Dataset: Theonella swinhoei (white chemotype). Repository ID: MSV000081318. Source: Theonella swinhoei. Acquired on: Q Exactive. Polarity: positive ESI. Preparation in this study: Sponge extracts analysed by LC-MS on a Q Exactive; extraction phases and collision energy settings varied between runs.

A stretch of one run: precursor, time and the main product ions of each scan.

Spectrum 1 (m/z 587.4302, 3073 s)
strong (>30%): 157.122 175.133 227.200 228.204
medium (5-30%): 123.117 133.086 149.023 159.138 174.072 176.136 199.169 229.206 233.175 264.066 307.263 362.139 367.134 413.265 513.345 587.433
weak (<5%): 135.117 191.143 203.093 235.078 291.218 464.313 533.144 571.380

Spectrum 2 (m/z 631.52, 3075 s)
strong (>30%): 227.200 255.232
medium (5-30%): 228.204 256.235
weak (<5%): 149.023 157.122 175.133 229.207 233.174 257.238

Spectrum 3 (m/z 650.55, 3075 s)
strong (>30%): 227.200 255.232
medium (5-30%): 228.204 256.235
weak (<5%): 157.122 175.133 229.208 233.174 257.237 264.268 278.284 509.457

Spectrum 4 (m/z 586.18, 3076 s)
strong (>30%): 227.200
medium (5-30%): 157.122 175.133 228.204 233.174
weak (<5%): 133.086 147.102 149.023 159.138 174.072 176.136 191.143 199.169 229.207 264.065 283.263 291.217 296.259 304.099 307.262 313.274 362.140 513.348

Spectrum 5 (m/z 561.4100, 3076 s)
strong (>30%): 255.232
medium (5-30%): 117.091 157.122 175.133 256.235 413.265
weak (<5%): 119.086 133.086 149.023 173.079 227.201 233.175 278.284 301.140

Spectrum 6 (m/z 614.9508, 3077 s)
strong (>30%): 175.133 227.200 233.175
medium (5-30%): 176.136 177.112 228.204 234.178 264.268 271.169 291.215 299.061 300.062 301.059 307.262 327.230 331.167 389.208 441.319 445.266 445.311 446.314 473.302 474.304 501.334 502.339 557.397 558.402 572.543

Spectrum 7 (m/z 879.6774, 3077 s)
strong (>30%): 227.200 255.232 283.263
medium (5-30%): 228.204 256.235 284.266
weak (<5%): 69.070 71.086 73.029 81.071 83.086 85.102 87.045 89.060 95.086 97.102 109.102 113.060 115.076 117.091 119.086 133.086 149.023 285.268

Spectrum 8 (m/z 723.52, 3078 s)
strong (>30%): 184.073 551.503
medium (5-30%): 175.133 185.077 307.264 313.273 549.487 552.506
weak (<5%): 151.148 157.122 165.164 171.138 186.077 199.169 221.226 227.200 233.175 255.232 299.258 314.277 327.289 550.488 553.512

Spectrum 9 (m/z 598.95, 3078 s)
strong (>30%): 157.122 175.133 227.200 233.174 255.232
medium (5-30%): 133.086 149.024 159.138 167.056 173.117 176.137 184.073 228.203 234.178 251.184 256.234 291.216 299.061 301.059 309.226 313.273 323.267 367.268 441.254 469.286 471.300 525.352 527.366

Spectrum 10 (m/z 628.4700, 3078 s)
strong (>30%): 227.200
medium (5-30%): 149.023 157.122 175.133 228.204 233.174 264.268 278.284 285.008 299.060 355.069
weak (<5%): 133.086 147.101 159.138 167.034 223.063 225.043 265.272 279.289 283.262 286.010 300.062 307.262 356.070 357.068 359.027 360.028 376.253

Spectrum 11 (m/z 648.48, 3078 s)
strong (>30%): 227.200 255.232
medium (5-30%): 228.204 256.235
weak (<5%): 175.133 229.206 257.237 278.283 557.397

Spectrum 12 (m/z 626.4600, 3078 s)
strong (>30%): 227.200
medium (5-30%): 149.023 157.122 175.133 223.064 233.174 264.268 278.284 285.009 299.062 355.070 359.027 430.219
weak (<5%): 133.086 176.136 184.073 195.083 225.042 255.232 282.279 283.262 286.009 307.263 356.071 358.194 400.115 431.224 499.239

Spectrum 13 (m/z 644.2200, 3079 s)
strong (>30%): 175.133 264.268 278.284 290.284
medium (5-30%): 133.086 149.023 157.122 184.073 227.201 233.174 255.231 279.287 291.286 292.299
weak (<5%): 159.138 176.136 195.138 228.203 256.235 264.064 265.271 282.278 291.216 293.302 296.294 307.262 376.251 611.441

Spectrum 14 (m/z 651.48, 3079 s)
strong (>30%): 227.200 228.204 255.232 256.235
medium (5-30%): 135.080 175.133 233.174 257.239 509.457
weak (<5%): 149.024 157.122 159.137 169.026 171.117 176.136 184.074 199.112 228.227 229.207 265.272 283.265 309.227 348.809 540.819

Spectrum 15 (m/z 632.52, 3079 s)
strong (>30%): 227.200 255.232
medium (5-30%): 175.133 228.204 256.235
weak (<5%): 133.086 149.023 157.122 176.136 229.206 233.175 257.237 264.269

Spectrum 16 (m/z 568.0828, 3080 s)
strong (>30%): 227.200
medium (5-30%): 133.086 149.023 157.122 175.133 228.204 233.175 265.179 425.827
weak (<5%): 118.095 119.086 121.101 123.117 133.102 135.117 145.101 147.117 149.133 173.133 283.262 407.817 408.818 422.802 426.827 443.839 457.287 481.816 482.819

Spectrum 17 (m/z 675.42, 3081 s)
strong (>30%): 278.284 290.284 675.422
medium (5-30%): 173.132 174.136 175.133 227.200 264.268 279.287 291.287 292.299 357.242
weak (<5%): 149.024 157.122 185.132 228.204 233.174 255.208 255.233 266.284 293.302 296.295 304.299 358.246 388.251 535.468 541.351 544.509

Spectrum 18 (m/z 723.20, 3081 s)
strong (>30%): 184.073 551.503
medium (5-30%): 185.077 313.273 552.506
weak (<5%): 151.148 157.122 165.164 175.133 186.078 221.226 227.200 233.175 278.283 299.258 307.263 314.277 327.289 549.487 550.490 553.508

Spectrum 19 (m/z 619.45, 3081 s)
strong (>30%): 175.133 233.174
medium (5-30%): 173.117 176.136 184.073 227.200 234.177 291.216 307.262 309.226 367.267 494.492 505.332 572.546 617.600
weak (<5%): 193.144 215.163 233.153 239.106 251.184 255.232 299.061 349.257 362.139 425.310 447.289 563.379 574.547

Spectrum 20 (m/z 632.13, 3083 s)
strong (>30%): 227.200 255.232
medium (5-30%): 157.122 175.133 228.204 233.174 256.235
weak (<5%): 133.086 149.023 159.138 184.073 229.206 257.238 264.268 265.271 278.284 279.287 536.539

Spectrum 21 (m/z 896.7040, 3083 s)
strong (>30%): 227.200 283.263
medium (5-30%): 228.204 255.231 284.266
weak (<5%): 67.055 69.071 71.086 73.029 73.048 81.070 83.086 85.102 87.045 89.060 95.086 97.102 109.102 113.060 117.092 133.086 229.206 256.235 285.268

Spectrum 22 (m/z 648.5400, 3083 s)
strong (>30%): 227.200 255.232
medium (5-30%): 175.133 228.204 256.235 278.284
weak (<5%): 149.023 157.122 184.073 199.169 233.174 257.238 264.268 265.272 279.288 283.263 445.268 473.307 501.337 509.456 550.558 557.399

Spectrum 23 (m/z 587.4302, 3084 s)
strong (>30%): 175.133 227.200 228.204
medium (5-30%): 133.086 149.023 157.122 159.138 174.072 184.073 191.143 199.169 229.207 233.175 264.065 313.272 362.140 413.265 457.286 464.313 474.312 475.313 513.349 587.437
weak (<5%): 173.072 176.136 251.186 304.097 418.250

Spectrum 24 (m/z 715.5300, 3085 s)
strong (>30%): 175.133 184.073 227.200 262.253
medium (5-30%): 149.023 157.122 176.136 228.204 233.175 263.257 283.262 307.263
weak (<5%): 159.138 173.117 173.132 245.226 250.253 251.185 264.267 280.263 291.216 309.227 342.201 367.268 425.309 464.312 505.333 520.299

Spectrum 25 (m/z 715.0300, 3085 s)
strong (>30%): 175.133 184.073 227.200 262.253
medium (5-30%): 149.023 157.122 233.175 245.226 250.253 263.256 280.262 307.263 520.301
weak (<5%): 159.138 173.118 176.136 223.063 228.204 233.226 264.264 283.263 291.215 299.060 342.201 464.238 464.313 616.527 618.541

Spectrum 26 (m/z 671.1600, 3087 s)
strong (>30%): 227.200
medium (5-30%): 149.023 157.122 175.133 199.111 228.202 236.149 239.237 285.009 290.284 385.294 446.346 460.363 532.365 533.364 548.349 550.377 651.497
weak (<5%): 155.887 225.043 233.173 235.146 237.153 283.258 291.959 296.143 355.883 428.336

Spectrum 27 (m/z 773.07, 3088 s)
strong (>30%): 175.133 184.073 227.200 233.174 342.300
medium (5-30%): 173.060 173.117 176.136 225.042 234.178 255.232 283.263 291.215 299.061 307.263 309.227 309.278 336.289 351.194 352.194 354.299 359.028 378.209 413.267 464.312 587.437 597.428 615.437

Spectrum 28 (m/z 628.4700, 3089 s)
strong (>30%): 227.200
medium (5-30%): 149.023 157.122 175.133 184.073 228.204 264.268 278.284 285.009 299.061 355.070 532.367 533.368
weak (<5%): 133.086 223.063 225.042 233.174 283.262 286.008 310.157 356.069 359.026 464.314 503.354 534.372 548.351 550.377 551.376

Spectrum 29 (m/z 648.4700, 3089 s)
strong (>30%): 227.200 255.231 283.262
medium (5-30%): 184.073 199.169 228.204 233.174 256.235 264.268 278.284 279.286 284.266 401.210 501.336 509.456 550.559
weak (<5%): 200.172 265.271 282.277 291.215 307.262 387.231 402.213 473.307 502.338 551.557 557.399 613.461

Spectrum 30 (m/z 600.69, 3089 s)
strong (>30%): 175.133 233.174 527.364
medium (5-30%): 176.136 191.143 227.200 228.203 234.178 251.185 255.232 256.234 291.216 307.263 309.227 367.268 389.250 413.265 447.295 469.290 471.301 472.304 505.334 528.368 537.410 541.419 557.437 563.375 583.427

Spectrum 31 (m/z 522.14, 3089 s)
strong (>30%): 149.045 167.055 299.061 300.062 301.059
medium (5-30%): 150.045 151.041 168.056 169.052 225.042 227.200 239.095 240.096 281.050 282.051 302.059 344.976 345.976 346.974 347.974 359.028 360.029 361.026
weak (<5%): 130.159 223.063 226.043 241.092 303.057

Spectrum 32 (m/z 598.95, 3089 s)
strong (>30%): 157.122 175.133 227.200 233.174 255.232 527.364
medium (5-30%): 133.086 149.023 159.138 176.136 234.178 251.184 256.235 291.216 299.062 301.060 309.227 413.267 469.288 471.303 505.335 525.347 528.368 536.406 537.413 555.444 557.441 583.423

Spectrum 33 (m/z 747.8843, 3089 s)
strong (>30%): 175.133 184.073 227.200
medium (5-30%): 157.122 185.077 195.003 233.175 269.247 283.263 299.061 307.263 359.028 361.026 561.488 563.504
weak (<5%): 186.077 225.042 228.204 285.009 291.216 301.060 313.273 325.273 355.069 357.069 464.313 575.503 577.519

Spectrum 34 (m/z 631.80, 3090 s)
strong (>30%): 157.122 175.133 199.169 227.200 228.204 255.231 283.263
medium (5-30%): 133.086 149.023 159.138 176.136 184.073 200.172 229.206 233.174 256.235 264.268 278.283 284.266 291.215
weak (<5%): 167.034 173.117 251.186 264.064 307.263 309.226 367.268 621.415

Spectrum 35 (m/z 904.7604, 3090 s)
strong (>30%): 149.023
medium (5-30%): 71.086 150.027 167.034 227.200 309.278
weak (<5%): 67.055 69.071 81.070 83.086 87.045 89.060 95.086 97.102 109.101 113.060 115.075 117.091 121.102 123.117 228.204 310.281

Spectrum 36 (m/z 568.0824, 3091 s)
strong (>30%): 227.200
medium (5-30%): 121.101 149.023 157.122 175.133 228.203 233.174 283.262 425.826 457.285
weak (<5%): 123.117 133.086 133.102 135.117 147.117 149.133 159.117 161.133 299.062 401.224 407.817 408.817 422.803 426.831 458.290 513.349 532.368 533.369

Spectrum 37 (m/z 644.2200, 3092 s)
strong (>30%): 175.133 264.268 278.284 290.284
medium (5-30%): 133.086 149.023 157.122 176.136 184.073 227.200 233.174 255.232 265.271 279.287 291.217 291.287 292.299 307.262 376.250
weak (<5%): 135.117 159.138 234.177 251.185 293.302 296.295 532.366 533.367 635.318

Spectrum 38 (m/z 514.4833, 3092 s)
strong (>30%): 69.071 81.070 83.086 95.086 97.102 109.102 111.117 123.117
medium (5-30%): 55.055 57.071 59.050 67.055 71.086 85.102 96.089 96.996 107.086 110.105 121.101 125.133 135.117 137.133 149.133 151.148 163.148 177.164 443.423 461.434

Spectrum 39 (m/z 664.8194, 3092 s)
strong (>30%): 175.133 264.268 278.284 279.287 523.472
medium (5-30%): 149.023 157.122 176.136 227.200 233.174 265.271 266.284 280.298 285.009 292.300 293.302 298.310 299.062 359.028 401.211 495.265 524.475
weak (<5%): 159.138 184.073 225.042 291.288 296.294 378.266

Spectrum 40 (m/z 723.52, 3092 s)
strong (>30%): 184.073
medium (5-30%): 175.133 185.077 313.273 551.503 552.506
weak (<5%): 151.148 157.122 165.163 186.078 221.226 223.064 227.200 233.174 239.236 299.258 307.263 314.276 327.288 549.488 550.488 553.508

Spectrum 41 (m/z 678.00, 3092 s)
strong (>30%): 264.268 278.284 290.284 292.299
medium (5-30%): 157.122 173.132 174.136 175.133 199.169 227.200 233.175 265.272 266.283 279.287 291.287 293.303 675.420 676.423
weak (<5%): 149.023 171.138 309.278 310.281 311.294 376.250 544.510 546.526 564.536 574.064

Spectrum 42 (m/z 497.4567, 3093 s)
strong (>30%): 67.055 69.071 81.071 83.086 95.086 97.102 109.102
medium (5-30%): 55.055 57.071 59.050 71.086 78.985 82.074 85.102 93.070 96.089 96.996 107.086 110.105 111.081 111.117 121.101 123.117 135.117 137.133 149.132 163.148 227.201

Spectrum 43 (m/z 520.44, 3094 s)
strong (>30%): 299.061 300.062
medium (5-30%): 149.045 167.055 225.043 239.095 281.050 301.059 344.976 345.976 346.974 359.028
weak (<5%): 150.044 151.042 168.055 169.053 221.084 223.063 226.043 240.095 282.051 283.026 302.060 326.963 360.029 361.026 415.036 416.037

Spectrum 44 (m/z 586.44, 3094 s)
strong (>30%): 227.200 474.313 475.316
medium (5-30%): 175.133 228.204 362.187 418.250 419.254 476.319 530.375
weak (<5%): 133.086 149.023 157.123 199.169 233.174 306.124 363.191 420.256 457.283 531.379 532.375

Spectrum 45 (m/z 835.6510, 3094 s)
strong (>30%): 255.232
medium (5-30%): 59.050 149.023 256.235
weak (<5%): 67.055 69.071 71.086 81.070 83.086 85.102 87.045 89.060 95.086 97.102 99.081 109.102 113.060 115.076 117.091 123.117 133.086 184.073 227.200 257.238 283.263

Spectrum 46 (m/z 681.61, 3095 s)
strong (>30%): 162.112 278.284
medium (5-30%): 175.133 223.063 225.043 233.175 264.268 266.284 270.278 279.287 282.278 285.009 292.299 299.061 336.326 352.321 355.069 359.028 380.316 422.362 502.498 576.536 577.538 602.513 619.613 663.604 664.606 681.614

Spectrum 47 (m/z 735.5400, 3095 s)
strong (>30%): 184.073
medium (5-30%): 157.122 174.992 175.133 185.077 227.200 233.175 255.232 307.263 313.274 551.502 563.503 564.507 565.519
weak (<5%): 159.138 167.033 173.133 176.136 186.078 228.204 250.999 269.247 283.263 297.258 299.060 325.273 327.288 357.241

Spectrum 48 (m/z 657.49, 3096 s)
strong (>30%): 173.132 175.133 199.169 227.200 290.284 309.278
medium (5-30%): 157.122 174.136 185.133 200.172 228.204 233.175 278.284 291.288 292.300 307.263 310.282 328.283 357.242 358.246 446.347 535.399
weak (<5%): 159.117 159.138 255.210 264.268 279.288 474.313

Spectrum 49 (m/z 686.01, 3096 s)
strong (>30%): 149.023 175.133 285.009 290.284 299.061 355.070 359.028 547.472
medium (5-30%): 149.044 149.132 157.123 223.064 225.043 227.200 233.175 236.150 237.222 255.232 282.279 286.010 287.007 300.062 356.070 357.068 360.028 361.027 446.348 474.380

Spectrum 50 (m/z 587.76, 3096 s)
strong (>30%): 418.250 474.313 475.316
medium (5-30%): 362.187 419.254 476.319 530.376
weak (<5%): 133.086 157.122 175.133 227.200 228.204 233.175 282.162 306.125 324.208 363.190 420.257 531.380 532.380

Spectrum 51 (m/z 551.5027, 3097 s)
strong (>30%): 59.050
medium (5-30%): 57.034 57.071 69.071 71.086 81.071 83.086 85.102 87.045 89.060 95.086 99.081 109.102 115.076 117.091 227.200
weak (<5%): 60.053 67.055 79.065 97.065 97.102 121.102 123.117 135.117 221.960 239.971 251.047 266.958
